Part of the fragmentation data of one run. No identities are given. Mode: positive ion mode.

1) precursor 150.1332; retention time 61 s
strong (>30%): 134.0961 135.1037
medium (5-30%): 94.0687 103.0584 106.0612 108.0781 115.0521 116.9297 117.0588 120.0790 134.9440 136.1022 137.1190 150.1323

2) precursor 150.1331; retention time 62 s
strong (>30%): 134.0945 135.1035
medium (5-30%): 90.9734 106.0655 107.0729 110.0547 115.0564 116.9297 119.0808 120.0790 134.9371 135.0666 136.1084

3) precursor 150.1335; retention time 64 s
strong (>30%): 134.0945 135.1026
medium (5-30%): 88.9892 91.0499 93.0695 95.0575 104.0080 108.0739 116.9286 120.0790 121.0857 134.9439 136.1056 140.9578

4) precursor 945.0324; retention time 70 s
strong (>30%): 107.9653 680.2266 694.2242 697.7892 720.6583 721.0323 753.7042 755.7436 761.7793 773.2474 793.1809 850.6390 928.8801 943.0054

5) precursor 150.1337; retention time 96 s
strong (>30%): 134.0975 135.1033
medium (5-30%): 105.0539 107.0712 108.0821 115.0477 116.9324 120.0753 121.0820 133.8319 136.1121 138.0900 138.9708 148.1066

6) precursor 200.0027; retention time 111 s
strong (>30%): 138.9511 140.9582 152.9532 156.9617 158.9693 176.9805
medium (5-30%): 115.9652 121.0060 122.9481 131.9688 140.9413 168.9663 175.9673 186.9315

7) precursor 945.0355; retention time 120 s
strong (>30%): 170.1174 663.8618 769.6104 806.1758 818.0405 849.9950 931.0773 932.3895

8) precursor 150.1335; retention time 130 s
strong (>30%): 134.0957 135.1030
medium (5-30%): 100.9579 116.9297 119.0743 120.0797 136.1073 136.9699
weak (<5%): 102.9089 136.0050 138.0153

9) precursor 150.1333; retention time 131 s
strong (>30%): 120.0787 134.0948 135.1046
medium (5-30%): 80.9919 92.0566 106.0661 107.0440 107.0728 107.0873 132.0793 134.9348 134.9833 135.0088 136.1158

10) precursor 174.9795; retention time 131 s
strong (>30%): 138.9513 140.9594 156.9617 158.9697
medium (5-30%): 106.9617 116.9333 122.9488 132.9081 133.9814 134.9371 139.9446 142.9808 146.9682 152.9535

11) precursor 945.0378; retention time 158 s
strong (>30%): 107.9684 203.0384 267.0684 518.9625 680.7663 723.7656 738.7806 777.8363 792.6988 845.6427 899.7188 930.0873
medium (5-30%): 346.8040 943.3047

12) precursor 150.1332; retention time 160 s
strong (>30%): 134.0958 135.1034
medium (5-30%): 90.9714 92.8987 94.0641 104.0446 108.0760 120.0817 121.0827 122.0175 136.1054 139.0013 148.1115
weak (<5%): 133.0893

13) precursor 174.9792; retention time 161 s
strong (>30%): 138.9525 140.9613 156.9599
medium (5-30%): 114.0955 116.9331 117.9368 120.9536 122.9505 134.9393 139.9453 150.9505 157.9647 166.9523 168.9538

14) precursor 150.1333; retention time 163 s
strong (>30%): 134.0950 135.1033
medium (5-30%): 91.0550 103.0483 105.0704 106.0621 116.9312 120.0787 136.1080 138.9358
weak (<5%): 52.0355 94.0610 134.0279 148.1093

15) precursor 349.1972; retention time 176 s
strong (>30%): 100.9917 121.0695 153.9542 176.9357 185.0424 204.9169 216.8899 219.9075 243.9247 255.9555 264.8836 290.8967 295.1243 303.3661

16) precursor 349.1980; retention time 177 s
strong (>30%): 139.0365 150.9687 153.0740 171.1155 175.0244 233.8850 234.9026 259.1209 274.9310 276.9262 284.8695 297.8971 303.9664 330.3911

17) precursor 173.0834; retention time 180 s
strong (>30%): 156.9593
medium (5-30%): 90.9031 109.0631 111.0759 112.9526 116.9289 126.9557 133.9753 134.9787 137.0328 138.9513 140.9605 144.0060 157.8033

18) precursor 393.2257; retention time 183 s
strong (>30%): 140.1087 152.9535 158.9955 185.9861 193.0959 199.9366 219.0352 224.1515 262.0220 264.8905 265.1075 306.8987 309.9114 327.8389

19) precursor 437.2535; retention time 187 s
strong (>30%): 129.0994 195.1005 205.9098 229.9843 253.1647 288.9215 289.1346 303.0789 312.9141 317.0112 331.2095 338.8409 370.8298 395.2051

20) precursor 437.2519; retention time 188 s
strong (>30%): 110.0756 123.0420 240.9410 293.1214 299.9585 317.8517 327.8788 339.9888 347.8686 354.1364 354.9495 369.8802 403.7855 405.8557

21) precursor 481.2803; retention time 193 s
strong (>30%): 190.0437 217.0718 251.0695 279.1611 288.2079 288.9517 309.1443 319.9909 361.8552 367.3616 383.9510 417.8788 421.8549 479.3069

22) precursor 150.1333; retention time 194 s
strong (>30%): 134.0956 135.1035
medium (5-30%): 91.0511 107.0760 116.0554 116.9275 118.0665 120.0814 134.9400 136.1057 136.9395 137.1072
weak (<5%): 106.0640 122.0966

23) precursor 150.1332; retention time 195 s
strong (>30%): 134.0952 135.1033
medium (5-30%): 93.0522 93.0676 98.9601 104.0073 116.9318 117.0329 119.0742 120.0812 122.0966 133.0847 134.9425 136.1060

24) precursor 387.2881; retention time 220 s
strong (>30%): 205.1311 206.1354
medium (5-30%): 177.0896 178.1232 217.0868 219.9434 228.1893 229.1220 276.9976 283.0989 293.8783 327.1378 352.8865 385.2183

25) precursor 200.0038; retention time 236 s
strong (>30%): 140.9602 158.9700 174.9727 175.9702 176.9823
medium (5-30%): 101.9513 105.9412 113.9661 117.0245 120.9560 123.0509 132.0469 147.0841 152.9487

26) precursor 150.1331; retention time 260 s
strong (>30%): 134.0954 135.1036
medium (5-30%): 94.0630 107.0733 119.0722 120.0801 121.0828 122.1012 136.1060 137.1066
weak (<5%): 91.0418 108.9033 120.1169 133.0820

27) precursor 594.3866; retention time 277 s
strong (>30%): 104.1060 132.1028 558.3415 576.3546 577.3600
medium (5-30%): 137.0980 329.9287 335.1803 423.2545 440.8764 450.3837 454.0488 566.1899 578.3672

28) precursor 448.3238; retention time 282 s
strong (>30%): 171.1102 199.1460 209.1297 211.1454 213.1635 215.1741 227.1407 227.1817 243.1775 295.2338 319.2416 337.2523 338.2628 412.2862

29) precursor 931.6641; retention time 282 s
strong (>30%): 412.2823 430.2948 448.3058 466.3150 467.3195
medium (5-30%): 413.2869 414.2865 431.2953 449.3050 450.3187 464.2242 468.3218
weak (<5%): 319.2400 337.2542

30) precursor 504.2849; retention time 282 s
strong (>30%): 109.1024 123.0749 255.1220 275.1684 285.1347 321.1631 352.8710 389.1117 401.1935 428.8570 436.2204 486.2532 489.2986 497.2149

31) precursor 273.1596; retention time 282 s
strong (>30%): 107.0861 109.1004 113.9861 119.0861 131.9956 146.1066 149.1335 207.1021 222.1374 226.1207 231.1418 244.1309 253.1381 271.1899

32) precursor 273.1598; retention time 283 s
strong (>30%): 107.0845 113.0669 157.0592 180.0896 208.1090 213.1258 215.8803 222.1487 231.1420 244.1309 244.2142 253.1402 264.1364 271.1855

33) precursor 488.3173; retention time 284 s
strong (>30%): 223.0176 240.9192 263.1603 277.8891 288.8775 294.9674 331.2167 349.8980 368.0182 375.8750 413.2774 414.2767 417.0617 470.2837

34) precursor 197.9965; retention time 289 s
strong (>30%): 122.9479 138.9496 139.9512 156.9618 158.9702 174.9738 176.9823
medium (5-30%): 109.0633 120.9385 120.9538 130.0126 142.9668 148.9486 157.0120

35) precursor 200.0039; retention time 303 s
strong (>30%): 122.9503 140.9572 150.9545 158.9686 174.9697 176.9796
medium (5-30%): 101.9483 128.9593 131.9781 134.0923 138.9536 156.9698 177.9779 194.9902

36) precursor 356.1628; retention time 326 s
strong (>30%): 130.9999 158.9963 194.0930 219.0538 228.0545 275.1214 276.1323 293.0544 313.1451
medium (5-30%): 177.0074 179.0841 203.0296 311.0632 323.0745

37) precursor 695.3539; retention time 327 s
strong (>30%): 207.1713 213.1695 251.1329 274.9841 288.9184 345.1384 370.8953 393.1903 532.2629 566.9433 603.8131 635.7930 642.3385 693.4142

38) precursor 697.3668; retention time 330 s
strong (>30%): 129.9875 157.0842 220.9274 223.1367 231.1933 293.1589 350.1568 357.1565 508.3945 637.3094 681.8317 682.2891 695.3018 695.8352

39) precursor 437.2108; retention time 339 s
strong (>30%): 140.1418 169.0419 183.1015 223.0951 229.9151 253.1048 254.9573 294.1344 300.8692 303.1259 334.8854 350.8595 365.2140 428.9527

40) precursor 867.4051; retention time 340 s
strong (>30%): 453.1671 454.1690
medium (5-30%): 455.1709
weak (<5%): 437.1853 456.1815

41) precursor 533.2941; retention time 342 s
strong (>30%): 102.0669 179.0657 206.0758 207.0942 226.9674 259.0819 267.0526 267.1241 371.2100 374.4109 404.9265 448.3298 474.2473 527.1653

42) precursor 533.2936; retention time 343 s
strong (>30%): 203.0586 254.1225 262.9253 279.0954 289.9379 319.1877 320.1485 342.1174 372.9867 388.9756 389.1955 389.4114 413.9957 423.1651

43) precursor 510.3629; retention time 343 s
strong (>30%): 104.1083 449.3460
medium (5-30%): 95.0888 109.0654 127.0345 152.0641 163.1126 179.1057 209.0853 234.1474 298.9223 321.1356 448.0097 484.8552

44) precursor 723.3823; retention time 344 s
strong (>30%): 189.1699 264.9685 291.1520 294.9952 307.1504 378.2638 447.2640 520.7372 541.1523 552.8399 568.7671 626.1998 677.0231 721.3750

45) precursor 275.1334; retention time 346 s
strong (>30%): 131.0019 149.0086 156.0369
medium (5-30%): 91.0520 105.0692 112.9885 119.0856 158.9962 161.0073 170.9917 191.0260 217.0374 227.0205 232.9256

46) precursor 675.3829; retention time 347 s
strong (>30%): 163.0614 196.1415 225.0428 243.2088 250.1873 369.1376 375.2192 377.2226 482.8358 491.7541 558.8495 565.7395 597.8364 659.2949

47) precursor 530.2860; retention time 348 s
strong (>30%): 209.0602 211.2036 285.2435
medium (5-30%): 183.0608 185.1346 193.1926 212.2046 215.1898 241.1911 259.1960 286.2450 288.0864 303.2437 455.0964

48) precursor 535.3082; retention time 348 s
strong (>30%): 533.2755 533.3410
medium (5-30%): 129.0540 221.0837 259.0763 263.1890 276.1332 303.1789 321.1809 352.9719 361.2343 377.3538 476.2894 477.2410

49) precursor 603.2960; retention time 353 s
strong (>30%): 535.2827
medium (5-30%): 157.0993 159.0011 177.0157 229.9938 259.0752 262.9478 281.1038 283.0457 377.2854 494.1900 536.2859 537.3215 559.4720

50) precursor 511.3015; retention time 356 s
strong (>30%): 104.1089 107.0861 132.1041 132.1228 145.0977 147.1136 171.0643 197.1417 222.1576 259.2023 354.8498 441.8651 495.2450 509.1283

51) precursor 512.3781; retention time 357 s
strong (>30%): 104.1062 132.1016 307.1335
medium (5-30%): 132.9866 195.0986 211.1208 229.0807 286.0881 332.8900 350.8570 359.9590 368.8755 374.8934 419.2042

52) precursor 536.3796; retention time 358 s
strong (>30%): 104.1068
medium (5-30%): 117.0720 129.0183 132.1017 133.1103 179.1697 188.9156 237.1076 277.9163 291.1218 328.0450 331.1776 399.2479 517.3553

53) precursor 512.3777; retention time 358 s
strong (>30%): 104.1064 132.0997 191.0993 217.1252 235.1687 259.2053 298.9292 301.1424 317.0402 325.1712 355.2276 360.8612 509.3650 510.3222

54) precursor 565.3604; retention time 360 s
strong (>30%): 184.0730
medium (5-30%): 123.0818 125.0003 131.0836 135.0865 162.1404 266.1653 288.1849 315.1752 321.1639 369.8843 505.3659 542.9502 565.3547

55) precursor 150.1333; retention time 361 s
strong (>30%): 120.0796 134.0959 135.1039
medium (5-30%): 107.0709 136.1059
weak (<5%): 104.8646 105.0563 108.9013 115.0516 117.0665 118.0598 121.0853 135.1354 137.1123

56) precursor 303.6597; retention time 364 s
strong (>30%): 166.0623 184.0719 212.2372 213.2405
medium (5-30%): 91.0537 104.1087 112.9911 131.0816 139.0253 140.0362 197.1302 240.0964 244.9184 261.1280

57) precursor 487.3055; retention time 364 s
strong (>30%): 107.9647 123.0445 203.1100 232.1360 235.0317 257.1554 262.9870 278.9262 319.1811 330.9282 367.1954 389.3845 417.2258 444.9531

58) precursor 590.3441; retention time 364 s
strong (>30%): 104.1062 531.2506 532.2498
medium (5-30%): 121.0985 164.9941 191.0665 193.0966 195.0957 402.8594 407.2524 475.3019 495.7848 533.2662 542.7984

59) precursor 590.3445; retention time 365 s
strong (>30%): 104.1065 146.9827 531.2463 532.2426
medium (5-30%): 105.1134 119.0854 315.1473 319.1950 365.8766 368.9208 369.4026 408.2656 458.3046 489.8729

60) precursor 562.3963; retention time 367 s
strong (>30%): 104.1066 132.1013
medium (5-30%): 105.1094 121.1049 132.1224 178.1060 197.0767 295.1641 307.1571 323.1465 376.1573 377.9736 479.2749 536.5327

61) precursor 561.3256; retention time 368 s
strong (>30%): 104.1059 135.0553 162.0215 244.8994 277.1405 317.2068 361.1335 392.9027 393.7948 424.8248 429.2500 478.3433 518.5057 559.2745

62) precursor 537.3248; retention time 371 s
strong (>30%): 167.0710 167.1045 183.0829 235.2053 255.1229 277.1140 332.9402 337.1989 367.9657 417.2335 421.2841 437.2408 491.8437 535.3039

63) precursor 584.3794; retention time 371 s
strong (>30%): 525.2816 526.2867
medium (5-30%): 107.0854 111.1160 247.8546 296.0527 349.9584 359.0225 394.2452 481.2563 483.2571 523.2432 527.2798 529.3109

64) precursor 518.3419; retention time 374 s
strong (>30%): 104.1082 105.1088 459.2491 460.2542
medium (5-30%): 168.8888 189.1282 261.1458 313.2697 337.8958 376.9206 423.1797 446.8459 461.2607 461.3453

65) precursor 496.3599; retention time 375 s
strong (>30%): 104.1068 184.0728
medium (5-30%): 97.0635 113.0605 125.0011 166.0586 185.0735 192.9410 258.1106 277.0371 321.2513 353.3986 455.2366 478.3286

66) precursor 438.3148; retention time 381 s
strong (>30%): 266.2846
medium (5-30%): 124.0129 142.0241 165.0906 179.0680 267.2824 268.2925 285.3075 291.1584 352.0081 362.2491 364.2570 394.0189 416.8706

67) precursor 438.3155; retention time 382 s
strong (>30%): 266.2854
medium (5-30%): 121.0565 129.0882 155.0096 163.0716 261.1175 266.3306 284.2975 335.1765 336.1537 354.0313 357.1650 366.1156 435.2945

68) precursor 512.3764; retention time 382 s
strong (>30%): 453.2815 454.2865
medium (5-30%): 109.1005 197.0765 262.0735 323.1496 329.8961 354.2860 357.1312 372.9065 387.1792 409.2548 455.2833 468.2672

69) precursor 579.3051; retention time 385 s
strong (>30%): 353.2639
medium (5-30%): 115.0415 209.1207 213.9866 219.0999 223.0882 249.0037 251.0003 305.0222 341.0512 354.2678 393.1344 576.3500 577.2678

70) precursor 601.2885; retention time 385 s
strong (>30%): 145.0970 163.0233 215.0418 221.1551 225.0343 233.1005 233.1217 270.9837 307.0172 385.1807 393.2548 453.5314 514.7907 599.3767

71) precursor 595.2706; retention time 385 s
strong (>30%): 121.1069 200.9989 228.9412 264.9688 282.9773 300.9922 339.0205 393.3084 423.1602 435.2820 438.5351 535.2236 553.2605 593.3577

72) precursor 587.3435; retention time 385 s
strong (>30%): 104.1096 137.0584 159.1185 204.9571 217.1072 251.1012 315.1996 339.1378 355.1706 407.0551 408.1883 425.2507 465.2316 500.1843

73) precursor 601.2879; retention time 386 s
strong (>30%): 95.0460 173.1183 282.9818 288.9961 325.1815 337.1946 343.0230 348.9125 363.2578 457.8352 468.9007 490.1980 498.8458 599.2817

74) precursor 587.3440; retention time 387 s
strong (>30%): 107.9644 141.0858 160.0841 220.9244 221.1138 319.8739 342.8866 357.1464 383.0434 457.8438 498.9480 499.0369 529.3237 531.3265

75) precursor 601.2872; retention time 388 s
strong (>30%): 601.2915
medium (5-30%): 107.9664 173.0789 327.1906 350.8556 367.1789 370.9219 379.2705 391.2696 419.0681 425.2623 431.2266 470.9758 529.8273

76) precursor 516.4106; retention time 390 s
strong (>30%): 104.1059
medium (5-30%): 124.1148 132.1002 158.9702 182.0550 195.1337 196.0968 207.0993 245.2255 317.1812 319.1405 377.2611 419.1693 430.0035

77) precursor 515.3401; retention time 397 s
strong (>30%): 111.0004 113.9426 247.1434 249.1875 333.1176 347.1971 354.2712 367.7818 393.3678 399.2472 423.8730 493.3270 497.1846 513.3127

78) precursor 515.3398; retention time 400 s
strong (>30%): 109.0650 158.9613 185.0506 186.0347 271.0573 293.0426 295.1895 378.8283 387.8723 440.8800 458.1331 458.2903 464.0857 469.0465

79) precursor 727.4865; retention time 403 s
strong (>30%): 121.0628 267.1100 307.1071 366.2024 401.2968 416.2038 421.2414 437.1973 563.7523 568.8150 613.2422 619.7650 698.6710 724.3905

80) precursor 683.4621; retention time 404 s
strong (>30%): 135.0387 350.1474 350.9709 407.8625 412.2876 421.2911 480.3334 506.8560 507.2862 519.1890 522.0089 563.7816 573.1864 681.3321

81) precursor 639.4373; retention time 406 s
strong (>30%): 132.0880 158.9656 195.1036 209.1843 293.0944 297.1080 303.0100 328.1492 335.1295 371.1519 377.2311 441.0983 478.7522 554.1907

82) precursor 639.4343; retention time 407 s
strong (>30%): 121.0630 173.1338 221.1621 247.1213 361.1137 409.2785 417.2893 431.7762 477.2502 492.2486 532.3082 549.3456 573.1769 614.3675

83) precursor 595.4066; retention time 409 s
strong (>30%): 147.0789 262.9243 295.0456 327.1720 351.1830 372.1717 386.0202 395.2401 396.2615 396.8481 457.3148 500.2012 535.2640 593.2510

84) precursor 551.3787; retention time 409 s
strong (>30%): 165.0520 191.0653 193.1260 270.3105 276.8943 296.1611 315.2272 319.2576 320.8919 333.2040 398.7812 433.2076 505.3599 549.3436

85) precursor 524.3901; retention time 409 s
strong (>30%): 184.0746
medium (5-30%): 104.1100 141.0925 177.1633 178.0997 183.0337 209.0829 244.9016 278.9029 279.2040 301.1447 302.1436 432.8721 462.2650

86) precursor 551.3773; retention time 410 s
strong (>30%): 209.0764 232.1049 235.0941 271.3197 298.9251 309.1340 323.2498 335.2311 401.8639 412.8698 515.8207 516.3904 545.5728 549.3754

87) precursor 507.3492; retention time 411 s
strong (>30%): 177.0868 179.0654 189.1642 216.9137 260.9374 264.1977 279.1679 286.8987 357.2816 383.1678 403.3414 443.3158 456.6689 459.3010

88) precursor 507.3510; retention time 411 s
strong (>30%): 152.1521 155.0131 158.9604 167.0193 208.1405 230.1081 312.8825 319.1871 322.1773 339.1232 342.8496 343.0745 371.1543 419.1780

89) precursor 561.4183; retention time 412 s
strong (>30%): 89.0681 135.0041 138.0574 220.9332 281.1433 319.2263 333.1938 351.8329 359.2141 380.8651 384.1425 460.2997 472.3242 500.2645

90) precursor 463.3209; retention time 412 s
strong (>30%): 157.0242 222.9137 236.9662 263.2068 289.1889 308.1586 328.9497 334.8924 339.0609 351.1986 367.1637 377.1913 402.2392 444.8341

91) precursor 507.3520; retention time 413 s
strong (>30%): 207.1056 207.1457 215.1706 217.1955 243.1241 277.2132 334.9038 353.2347 392.8236 401.8686 418.7590 421.2307 424.1521 502.9128

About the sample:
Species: Acropora yongei
Mass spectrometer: maXis
Run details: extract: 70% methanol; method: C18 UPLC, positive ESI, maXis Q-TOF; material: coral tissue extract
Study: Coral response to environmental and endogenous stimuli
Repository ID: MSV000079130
